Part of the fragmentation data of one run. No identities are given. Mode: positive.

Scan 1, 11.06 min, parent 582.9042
very strong: 582.905
weak: 173.154, 115.111, 487.313, 174.159

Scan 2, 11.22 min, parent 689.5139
very strong: 689.514

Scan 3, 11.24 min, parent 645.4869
very strong: 645.487

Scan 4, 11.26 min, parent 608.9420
very strong: 173.151
strong: 117.092, 185.132

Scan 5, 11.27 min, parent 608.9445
very strong: 173.152
strong: 233.171, 115.113, 369.253
medium: 117.092, 175.134, 231.195, 427.300, 445.309, 174.158, 387.262, 185.129

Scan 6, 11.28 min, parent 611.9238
very strong: 611.922
weak: 173.153, 185.133

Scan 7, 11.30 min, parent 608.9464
very strong: 173.154
strong: 231.193, 371.253, 115.112
medium: 175.130, 369.259, 487.327, 174.160, 117.091, 185.131, 389.247, 545.374, 429.279

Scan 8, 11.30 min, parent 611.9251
very strong: 611.925
weak: 115.113, 173.153, 371.236, 231.200, 389.243, 174.156, 429.275, 311.222, 601.440, 369.267

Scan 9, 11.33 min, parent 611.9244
very strong: 611.924
weak: 231.196, 173.152, 369.261, 311.217, 371.242, 389.245, 429.289

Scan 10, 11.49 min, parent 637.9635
very strong: 115.114, 173.151
strong: 117.092, 231.197, 174.154, 634.475, 445.304

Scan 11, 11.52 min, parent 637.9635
very strong: 173.152, 231.192
strong: 515.395, 117.093, 115.112, 371.237
medium: 185.131

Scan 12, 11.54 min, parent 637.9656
very strong: 173.152
strong: 231.194, 115.111
medium: 233.173, 369.264, 430.279, 371.240, 174.156, 601.428, 175.132, 311.213, 214.149, 117.094, 487.322, 185.133, 621.409, 515.393, 429.284, 545.361, 427.294

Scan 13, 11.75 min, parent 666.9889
very strong: 173.156, 233.173
strong: 214.154, 369.267, 371.242, 117.090, 185.131, 115.114, 485.341, 231.197

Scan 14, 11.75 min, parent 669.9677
very strong: 669.968
weak: 173.153, 231.192, 115.110

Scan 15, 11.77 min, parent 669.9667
very strong: 669.967
weak: 173.153, 115.113, 371.239, 561.402, 185.136, 174.157

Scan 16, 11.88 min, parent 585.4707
very strong: 585.469

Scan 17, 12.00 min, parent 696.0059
very strong: 173.152
medium: 115.111, 185.133, 231.192, 214.154, 233.172, 371.239, 289.229, 255.154, 503.338, 543.378, 117.089

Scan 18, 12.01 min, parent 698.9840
very strong: 698.988
weak: 115.112, 173.153, 185.131, 231.193

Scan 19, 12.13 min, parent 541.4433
very strong: 541.443
medium: 539.433

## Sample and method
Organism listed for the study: Homo sapiens
Instrument: maXis
Sample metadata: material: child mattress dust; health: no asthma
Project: Mattress Dust
Keywords: asthma
